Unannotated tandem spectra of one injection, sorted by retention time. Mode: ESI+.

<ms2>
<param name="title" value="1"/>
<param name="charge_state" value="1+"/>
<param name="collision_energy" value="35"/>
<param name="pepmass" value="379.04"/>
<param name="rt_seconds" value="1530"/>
<mass_to_charge>310.98 309.97</mass_to_charge>
<rel_int>1000 316</rel_int>
</ms2>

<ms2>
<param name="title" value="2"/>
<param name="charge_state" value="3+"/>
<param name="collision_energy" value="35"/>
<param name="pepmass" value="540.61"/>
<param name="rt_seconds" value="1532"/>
<mass_to_charge>489.43 404.71 437.83 522.40 459.44 642.40 466.93 460.31 523.47 409.51 495.93 508.54 330.30 480.95 507.12 872.12 681.50</mass_to_charge>
<rel_int>1000 901 881 845 796 729 711 696 660 542 299 272 215 212 200 144 85</rel_int>
</ms2>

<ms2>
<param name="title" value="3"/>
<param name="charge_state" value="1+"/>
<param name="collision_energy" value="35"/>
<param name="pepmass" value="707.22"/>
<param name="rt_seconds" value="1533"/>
<mass_to_charge>369.00 339.05 207.09 351.00 321.12 544.95 291.20 332.83 263.17 260.93</mass_to_charge>
<rel_int>1000 639 354 122 103 21 12 11 11 10</rel_int>
</ms2>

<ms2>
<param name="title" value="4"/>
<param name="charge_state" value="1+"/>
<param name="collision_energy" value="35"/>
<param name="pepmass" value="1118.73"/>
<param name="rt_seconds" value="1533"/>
<mass_to_charge>956.49 891.03 425.19 908.37 911.23 955.68 749.26 490.68 924.84 894.09</mass_to_charge>
<rel_int>1000 544 387 374 321 303 205 153 133 98</rel_int>
</ms2>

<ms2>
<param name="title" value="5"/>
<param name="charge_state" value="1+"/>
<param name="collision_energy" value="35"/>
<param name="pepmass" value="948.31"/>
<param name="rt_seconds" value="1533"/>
<mass_to_charge>739.62 930.58 921.51 722.41 706.92 501.35 486.39 749.28 437.34 850.12 638.10 929.64 806.68 920.87 832.46 592.53 785.47 572.96 561.49 863.25 768.45 668.12 685.00 765.35 835.97</mass_to_charge>
<rel_int>1000 917 777 693 587 561 519 447 333 323 299 287 286 268 244 214 172 170 131 129 109 97 86 74 74</rel_int>
</ms2>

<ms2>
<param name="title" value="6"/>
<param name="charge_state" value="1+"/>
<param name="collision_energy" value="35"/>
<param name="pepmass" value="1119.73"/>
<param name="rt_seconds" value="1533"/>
<mass_to_charge>810.70 939.50 836.94 832.37 932.28 1061.34 983.49 438.27 1050.92 538.15 541.22 896.40 975.46 391.37 751.15 750.01</mass_to_charge>
<rel_int>1000 598 590 575 476 437 272 270 270 256 184 155 146 139 118 78</rel_int>
</ms2>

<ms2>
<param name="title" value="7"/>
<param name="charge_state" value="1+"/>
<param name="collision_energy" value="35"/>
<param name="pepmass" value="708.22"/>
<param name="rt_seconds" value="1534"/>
<mass_to_charge>369.10 370.13 339.07 340.21 207.13 351.05 352.13 208.14 595.56 322.07 546.01 545.38 596.71 675.35 540.71 243.12 627.15 629.01 405.48 259.19 320.84 521.65 546.68 613.58 672.60 690.30 263.27 663.31</mass_to_charge>
<rel_int>1000 896 591 586 302 253 171 160 151 115 63 52 42 39 37 34 31 29 27 27 26 26 25 25 24 22 22 21</rel_int>
</ms2>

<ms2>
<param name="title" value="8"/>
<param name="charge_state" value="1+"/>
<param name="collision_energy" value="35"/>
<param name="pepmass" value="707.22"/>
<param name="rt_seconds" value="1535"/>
<mass_to_charge>369.04 339.11 207.10 351.03 321.12 338.48 544.56 263.09 545.18</mass_to_charge>
<rel_int>1000 536 296 101 67 42 20 16 14</rel_int>
</ms2>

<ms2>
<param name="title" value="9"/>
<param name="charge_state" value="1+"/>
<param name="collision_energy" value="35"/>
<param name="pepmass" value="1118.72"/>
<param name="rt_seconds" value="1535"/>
<mass_to_charge>750.85 1074.58 810.69 609.23 732.61 1103.99 1082.72 751.71 824.31 1100.50</mass_to_charge>
<rel_int>1000 982 937 791 682 509 422 319 196 180</rel_int>
</ms2>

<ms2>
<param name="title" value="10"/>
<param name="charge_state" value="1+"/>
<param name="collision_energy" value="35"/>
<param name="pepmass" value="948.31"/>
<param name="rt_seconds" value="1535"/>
<mass_to_charge>749.39 592.32 863.67 786.32 830.34 732.95 611.56 930.63 722.34 455.51 671.98 750.20 898.78 639.20 664.15 836.04 500.97 579.82 606.51 341.09 614.33 916.35 707.50 710.35 852.61 739.16 523.34 929.36</mass_to_charge>
<rel_int>1000 759 284 248 202 171 169 159 155 150 142 107 103 101 68 68 66 65 61 56 56 53 53 51 48 44 43 31</rel_int>
</ms2>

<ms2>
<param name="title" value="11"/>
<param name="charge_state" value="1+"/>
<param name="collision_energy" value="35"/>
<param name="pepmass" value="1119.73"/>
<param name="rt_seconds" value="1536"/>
<mass_to_charge>1049.46 990.91 1018.57 1015.23 1014.58 1075.59 875.98 751.09 905.06 914.49 1040.38 982.95 1008.62 779.44 412.51</mass_to_charge>
<rel_int>1000 777 490 421 347 345 319 259 224 199 189 129 120 102 49</rel_int>
</ms2>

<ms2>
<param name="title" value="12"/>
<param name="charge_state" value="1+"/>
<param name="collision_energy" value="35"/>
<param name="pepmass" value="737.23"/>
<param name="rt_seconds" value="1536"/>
<mass_to_charge>369.07 207.13 351.09 291.11 718.59 574.72 315.23</mass_to_charge>
<rel_int>1000 133 114 15 12 11 10</rel_int>
</ms2>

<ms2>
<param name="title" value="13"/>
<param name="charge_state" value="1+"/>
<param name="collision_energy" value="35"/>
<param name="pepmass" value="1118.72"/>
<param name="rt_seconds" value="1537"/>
<mass_to_charge>794.39 515.10 1083.52 1044.74 999.18 627.44 750.83 894.42</mass_to_charge>
<rel_int>1000 757 646 417 389 265 248 196</rel_int>
</ms2>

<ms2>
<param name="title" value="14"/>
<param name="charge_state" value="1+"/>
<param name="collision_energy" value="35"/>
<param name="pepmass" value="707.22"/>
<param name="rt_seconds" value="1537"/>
<mass_to_charge>369.00 339.07 207.07 351.07 321.16 689.19 544.73 595.47 291.17 594.52 553.75 688.17 609.32</mass_to_charge>
<rel_int>1000 560 295 135 62 34 29 27 22 15 15 11 11</rel_int>
</ms2>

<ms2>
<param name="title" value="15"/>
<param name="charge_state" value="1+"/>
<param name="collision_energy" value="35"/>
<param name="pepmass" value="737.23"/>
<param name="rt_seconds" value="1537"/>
<mass_to_charge>369.00 351.10 207.20 718.45 574.74 291.15 225.12</mass_to_charge>
<rel_int>1000 146 124 14 14 11 10</rel_int>
</ms2>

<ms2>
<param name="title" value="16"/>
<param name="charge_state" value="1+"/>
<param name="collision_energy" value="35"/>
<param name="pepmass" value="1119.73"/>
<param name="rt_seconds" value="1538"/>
<mass_to_charge>1009.61 1101.98 957.40 1065.37 751.31 989.08 828.33 647.61 1054.82 432.15 678.32 982.73 1041.72 738.12 976.06 752.24</mass_to_charge>
<rel_int>1000 917 642 616 461 418 366 276 231 223 204 183 172 132 108 99</rel_int>
</ms2>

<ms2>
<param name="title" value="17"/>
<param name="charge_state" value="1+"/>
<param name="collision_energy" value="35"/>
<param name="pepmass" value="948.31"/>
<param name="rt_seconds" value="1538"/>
<mass_to_charge>592.50 916.10 749.55 722.56 929.50 930.59 819.60 810.55 925.68 872.28 817.54 500.15 887.22 856.42 739.09 641.15 888.26 902.42 768.26 537.50 506.49 677.77 736.42 804.53 733.21 486.56 429.47 455.88</mass_to_charge>
<rel_int>1000 751 591 479 342 331 329 271 226 223 182 166 159 150 114 103 99 87 83 81 81 80 62 56 56 47 47 47</rel_int>
</ms2>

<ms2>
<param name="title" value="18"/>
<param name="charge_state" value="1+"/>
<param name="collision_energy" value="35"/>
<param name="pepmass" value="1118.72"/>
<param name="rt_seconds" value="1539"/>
<mass_to_charge>1085.86 920.57 1080.19 823.20 1002.45 751.42</mass_to_charge>
<rel_int>1000 666 529 324 306 292</rel_int>
</ms2>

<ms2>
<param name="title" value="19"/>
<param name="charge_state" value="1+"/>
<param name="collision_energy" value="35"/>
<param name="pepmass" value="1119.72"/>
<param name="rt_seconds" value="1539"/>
<mass_to_charge>1029.86 978.94 1060.10 995.84 571.40 615.27 1077.05 1025.07 751.55 1055.18 890.57 1051.16 361.38 827.45</mass_to_charge>
<rel_int>1000 936 368 339 260 257 249 245 243 197 188 171 98 49</rel_int>
</ms2>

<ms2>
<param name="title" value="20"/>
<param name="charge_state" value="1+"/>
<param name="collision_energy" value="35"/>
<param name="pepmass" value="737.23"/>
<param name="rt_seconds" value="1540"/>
<mass_to_charge>369.05 207.19 351.15 700.84 574.88 680.16 719.19</mass_to_charge>
<rel_int>1000 151 125 25 14 12 11</rel_int>
</ms2>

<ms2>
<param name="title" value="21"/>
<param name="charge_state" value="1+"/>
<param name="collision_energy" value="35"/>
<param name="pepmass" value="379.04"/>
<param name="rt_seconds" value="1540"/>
<mass_to_charge>310.95 309.99</mass_to_charge>
<rel_int>1000 335</rel_int>
</ms2>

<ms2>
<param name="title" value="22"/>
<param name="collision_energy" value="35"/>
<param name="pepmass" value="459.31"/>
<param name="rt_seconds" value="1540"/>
<mass_to_charge>341.22 441.23 423.34 243.05 443.25 397.36 407.81 428.23 314.44 406.19 449.47 381.68 436.72 307.22 309.12 290.24 158.46 179.26 266.27 301.32 413.00 387.44 409.23 450.73 348.97 442.31 414.83 367.27</mass_to_charge>
<rel_int>1000 827 383 212 211 136 117 106 102 99 90 89 84 83 82 82 78 75 69 67 66 60 59 49 47 45 40 39</rel_int>
</ms2>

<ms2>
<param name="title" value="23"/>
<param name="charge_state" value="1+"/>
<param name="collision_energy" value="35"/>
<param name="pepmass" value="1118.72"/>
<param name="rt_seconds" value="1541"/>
<mass_to_charge>1100.17 1060.41 809.51 751.43 956.45 847.43 650.49</mass_to_charge>
<rel_int>1000 838 616 546 542 314 175</rel_int>
</ms2>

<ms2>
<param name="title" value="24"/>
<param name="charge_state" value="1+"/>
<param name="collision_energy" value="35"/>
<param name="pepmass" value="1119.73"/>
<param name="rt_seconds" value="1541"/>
<mass_to_charge>1087.50 653.50 713.54 795.36 1021.72 1057.71 957.55 1009.26</mass_to_charge>
<rel_int>1000 548 493 376 268 266 224 144</rel_int>
</ms2>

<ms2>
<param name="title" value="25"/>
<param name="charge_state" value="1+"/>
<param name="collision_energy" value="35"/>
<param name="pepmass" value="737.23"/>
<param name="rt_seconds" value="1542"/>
<mass_to_charge>368.99 351.16 207.16 574.48 722.85 719.08 315.15 701.10 680.50 291.23</mass_to_charge>
<rel_int>1000 145 136 16 14 13 12 11 10 10</rel_int>
</ms2>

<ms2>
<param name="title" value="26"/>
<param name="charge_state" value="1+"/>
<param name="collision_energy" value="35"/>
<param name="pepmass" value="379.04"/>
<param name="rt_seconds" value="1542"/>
<mass_to_charge>310.98 310.06</mass_to_charge>
<rel_int>1000 405</rel_int>
</ms2>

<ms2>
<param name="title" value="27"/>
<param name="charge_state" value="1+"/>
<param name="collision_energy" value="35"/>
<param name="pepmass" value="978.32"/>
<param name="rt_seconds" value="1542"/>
<mass_to_charge>736.94 369.14 963.89 913.33 899.42 796.22 610.33 380.38 615.23 959.75 830.42 864.23 629.37 889.89 897.59 934.92 394.44 602.78 633.08 708.91 565.34 600.82 870.39 339.57 609.23</mass_to_charge>
<rel_int>1000 506 200 139 96 63 61 58 43 42 38 37 36 34 30 30 28 28 27 26 26 22 22 21 17</rel_int>
</ms2>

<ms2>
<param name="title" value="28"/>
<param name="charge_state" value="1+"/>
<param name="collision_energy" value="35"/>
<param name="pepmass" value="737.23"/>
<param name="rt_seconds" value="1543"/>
<mass_to_charge>369.14 207.12 351.16 315.09 575.10 718.61 574.43 565.20 291.10 421.31 700.80 235.19</mass_to_charge>
<rel_int>1000 162 150 19 17 16 15 13 13 11 11 10</rel_int>
</ms2>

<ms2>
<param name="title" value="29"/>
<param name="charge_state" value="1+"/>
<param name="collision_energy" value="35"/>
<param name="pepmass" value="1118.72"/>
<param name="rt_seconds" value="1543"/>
<mass_to_charge>938.24 956.40 972.82 332.06 954.15</mass_to_charge>
<rel_int>1000 727 643 522 502</rel_int>
</ms2>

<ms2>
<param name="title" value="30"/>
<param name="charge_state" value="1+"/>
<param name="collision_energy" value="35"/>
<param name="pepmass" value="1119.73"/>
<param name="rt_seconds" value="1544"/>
<mass_to_charge>1101.52 1044.47 781.53 527.43 708.32 1054.93 764.77 1087.09 1070.68 592.21 895.44 696.91 656.53 966.28 751.21</mass_to_charge>
<rel_int>1000 641 351 294 257 246 198 192 145 134 109 100 77 62 59</rel_int>
</ms2>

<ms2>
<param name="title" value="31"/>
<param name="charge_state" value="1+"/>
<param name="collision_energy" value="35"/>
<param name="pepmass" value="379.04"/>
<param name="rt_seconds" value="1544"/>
<mass_to_charge>310.98 310.00</mass_to_charge>
<rel_int>1000 343</rel_int>
</ms2>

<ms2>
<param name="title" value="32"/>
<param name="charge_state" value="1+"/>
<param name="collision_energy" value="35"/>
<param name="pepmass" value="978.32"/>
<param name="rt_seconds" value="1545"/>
<mass_to_charge>736.76 368.92 737.44 755.13 816.37 351.03 941.06 632.79 603.04 681.39 629.21 814.61 902.62 669.09 752.18 323.16 780.44 653.11 719.64 575.18 802.52 927.19 962.06 600.95 959.89 797.27</mass_to_charge>
<rel_int>1000 479 68 63 33 32 26 25 24 22 22 21 21 19 19 18 16 16 15 15 13 13 11 11 11 10</rel_int>
</ms2>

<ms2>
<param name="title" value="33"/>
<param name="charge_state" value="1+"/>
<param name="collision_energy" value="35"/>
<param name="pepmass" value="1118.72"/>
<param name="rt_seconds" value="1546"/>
<mass_to_charge>1077.79 956.13 751.58 1059.44 1086.54 962.54 908.14 1052.70</mass_to_charge>
<rel_int>1000 917 596 435 412 208 168 159</rel_int>
</ms2>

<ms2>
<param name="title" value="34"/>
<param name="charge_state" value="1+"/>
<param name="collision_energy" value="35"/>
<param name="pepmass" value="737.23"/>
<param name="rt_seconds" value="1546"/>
<mass_to_charge>369.04 207.09 351.09 574.75 291.17 718.95 723.59 680.35 315.20 583.05</mass_to_charge>
<rel_int>1000 160 133 22 19 18 17 16 13 12</rel_int>
</ms2>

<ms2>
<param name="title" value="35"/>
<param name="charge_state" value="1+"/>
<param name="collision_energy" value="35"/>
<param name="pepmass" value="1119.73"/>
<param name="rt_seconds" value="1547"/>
<mass_to_charge>962.63 1096.54 909.21 1049.55 942.97 811.03 809.91 863.09 972.15 778.34 636.07 795.12 1020.89 982.94</mass_to_charge>
<rel_int>1000 978 935 750 498 385 325 315 232 212 176 147 131 101</rel_int>
</ms2>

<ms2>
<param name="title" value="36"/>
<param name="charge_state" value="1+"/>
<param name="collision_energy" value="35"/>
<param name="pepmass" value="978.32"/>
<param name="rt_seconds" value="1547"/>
<mass_to_charge>736.87 369.12 949.35 490.56 948.28 350.79 837.94 960.47 867.15 668.35 734.27 381.03 895.69 534.62 815.95 913.20 653.30 573.88 784.54</mass_to_charge>
<rel_int>1000 305 57 49 38 34 33 30 28 27 25 22 16 14 14 13 13 12 11</rel_int>
</ms2>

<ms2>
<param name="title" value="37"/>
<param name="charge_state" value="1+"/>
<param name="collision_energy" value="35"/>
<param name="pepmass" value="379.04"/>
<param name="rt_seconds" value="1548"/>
<mass_to_charge>310.98 309.97</mass_to_charge>
<rel_int>1000 292</rel_int>
</ms2>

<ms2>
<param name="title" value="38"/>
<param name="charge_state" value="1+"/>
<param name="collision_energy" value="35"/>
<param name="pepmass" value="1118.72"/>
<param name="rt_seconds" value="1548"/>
<mass_to_charge>913.83 1087.31 1100.36 1008.82 1006.74 698.43 1090.67 794.07 912.11 564.97 1057.86 818.35 981.37 751.62</mass_to_charge>
<rel_int>1000 917 861 834 831 812 803 773 754 710 670 443 372 231</rel_int>
</ms2>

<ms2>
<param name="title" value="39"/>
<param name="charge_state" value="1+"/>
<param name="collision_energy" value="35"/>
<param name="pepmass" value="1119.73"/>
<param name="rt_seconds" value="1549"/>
<mass_to_charge>1041.18 575.43 1091.73 925.68 1052.94 434.20 584.17 957.32 864.45 737.63 795.51 688.49 828.33</mass_to_charge>
<rel_int>1000 726 564 394 322 278 189 187 179 141 107 51 38</rel_int>
</ms2>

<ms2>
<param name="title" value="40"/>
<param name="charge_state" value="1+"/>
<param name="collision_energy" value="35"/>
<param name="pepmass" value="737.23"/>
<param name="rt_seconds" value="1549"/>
<mass_to_charge>369.00 207.14 351.00 574.41 718.57 623.23 657.93 719.37 209.24 692.79 680.98 727.46</mass_to_charge>
<rel_int>1000 121 115 45 31 15 14 13 12 12 11 11</rel_int>
</ms2>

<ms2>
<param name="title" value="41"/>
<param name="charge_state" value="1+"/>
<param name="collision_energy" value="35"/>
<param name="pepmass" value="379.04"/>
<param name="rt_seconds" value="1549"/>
<mass_to_charge>311.03 310.01</mass_to_charge>
<rel_int>1000 317</rel_int>
</ms2>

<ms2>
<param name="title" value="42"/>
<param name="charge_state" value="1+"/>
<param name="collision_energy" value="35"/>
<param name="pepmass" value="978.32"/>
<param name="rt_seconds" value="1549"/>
<mass_to_charge>736.90 369.03 934.75 869.59 600.98 969.64 891.96 960.01 603.04 858.38 837.46 949.29 874.41 764.87 916.65 913.34 947.67 798.53 816.33 830.69 963.25 638.47 566.44 812.60 576.98 521.30 492.33 418.99</mass_to_charge>
<rel_int>1000 458 159 113 99 96 71 70 69 64 59 58 57 55 51 50 48 48 45 45 41 33 32 30 29 28 27 25</rel_int>
</ms2>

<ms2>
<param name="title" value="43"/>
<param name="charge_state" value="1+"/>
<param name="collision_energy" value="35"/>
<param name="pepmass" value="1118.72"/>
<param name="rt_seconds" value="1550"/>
<mass_to_charge>837.33 1091.82 751.20 1021.85 1102.45</mass_to_charge>
<rel_int>1000 878 526 258 163</rel_int>
</ms2>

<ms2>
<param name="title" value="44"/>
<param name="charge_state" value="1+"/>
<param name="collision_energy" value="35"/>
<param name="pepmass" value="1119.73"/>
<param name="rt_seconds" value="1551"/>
<mass_to_charge>952.46 1080.71 1078.62 975.02 1099.13 1076.09 1101.28 1052.86 896.09 380.04 1034.29</mass_to_charge>
<rel_int>1000 915 873 843 585 539 491 416 342 243 199</rel_int>
</ms2>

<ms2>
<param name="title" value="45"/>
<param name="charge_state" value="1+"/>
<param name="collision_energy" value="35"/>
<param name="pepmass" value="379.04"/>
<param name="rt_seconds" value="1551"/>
<mass_to_charge>310.99 310.01</mass_to_charge>
<rel_int>1000 343</rel_int>
</ms2>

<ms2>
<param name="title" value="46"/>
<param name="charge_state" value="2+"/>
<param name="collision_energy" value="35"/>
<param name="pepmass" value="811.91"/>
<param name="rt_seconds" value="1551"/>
<mass_to_charge>737.03 680.21 681.01 788.62 1165.57 738.01 666.60 1164.61 1166.58 722.79 793.73 1222.65 723.55 794.42 802.25 1066.51 728.29 995.50 1067.43 1223.58 1065.46 1221.77 665.82 789.53 994.52 780.39 667.67 996.52</mass_to_charge>
<rel_int>1000 321 232 200 122 99 94 76 76 71 68 54 53 53 46 41 39 38 31 30 27 25 21 16 16 16 15 15</rel_int>
</ms2>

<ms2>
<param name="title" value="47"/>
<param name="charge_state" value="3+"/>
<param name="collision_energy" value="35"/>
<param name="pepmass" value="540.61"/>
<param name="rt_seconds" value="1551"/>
<mass_to_charge>529.26 736.43 497.34 377.87 255.71 472.05 455.32 494.95 453.62 911.81 379.13 523.37 486.60 884.68 610.44 520.21 413.31 508.99 327.38 522.68 310.04 303.40 409.27 329.42 681.35 456.56 369.26 522.00</mass_to_charge>
<rel_int>1000 968 967 622 614 555 432 388 369 330 299 296 281 264 249 245 244 233 193 190 153 148 148 130 123 115 105 84</rel_int>
</ms2>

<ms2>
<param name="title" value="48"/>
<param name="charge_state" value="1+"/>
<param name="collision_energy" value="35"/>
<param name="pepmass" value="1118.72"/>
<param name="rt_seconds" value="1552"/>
<mass_to_charge>1100.18 794.39 666.13 956.02</mass_to_charge>
<rel_int>1000 627 278 213</rel_int>
</ms2>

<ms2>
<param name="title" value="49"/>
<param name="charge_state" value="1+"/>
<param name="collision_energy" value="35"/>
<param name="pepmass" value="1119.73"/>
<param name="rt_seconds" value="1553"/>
<mass_to_charge>1049.39 1075.80 751.49 916.33 967.23 606.03 731.17 935.24 1006.75</mass_to_charge>
<rel_int>1000 773 570 567 360 343 321 262 153</rel_int>
</ms2>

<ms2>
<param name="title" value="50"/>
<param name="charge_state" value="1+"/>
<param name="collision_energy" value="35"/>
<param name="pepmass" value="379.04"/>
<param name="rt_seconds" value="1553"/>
<mass_to_charge>310.98 310.04</mass_to_charge>
<rel_int>1000 407</rel_int>
</ms2>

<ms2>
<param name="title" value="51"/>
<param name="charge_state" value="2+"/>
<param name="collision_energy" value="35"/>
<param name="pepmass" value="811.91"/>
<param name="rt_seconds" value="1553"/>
<mass_to_charge>736.78 680.24 737.51 788.58 681.04 1165.59 722.84 666.25 1164.52 794.13 1222.58 802.22 1066.52 1166.57 728.19 666.98 723.60 1065.49 995.42 793.33 1223.49 1221.59 308.29 1067.59 789.52 994.41 1167.67 1359.65</mass_to_charge>
<rel_int>1000 478 460 276 213 197 141 123 100 85 83 81 78 69 62 59 45 41 39 34 32 31 29 26 26 22 21 19</rel_int>
</ms2>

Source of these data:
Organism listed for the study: Brassica oleracea var. capitata
Mass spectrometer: LTQ-FT (Thermo Fisher Scientific)
This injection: cultivar: YR Seisyun; treatment: 6t compost; organism: Brassica oleracea var. capitata; tissue: leaf
Study: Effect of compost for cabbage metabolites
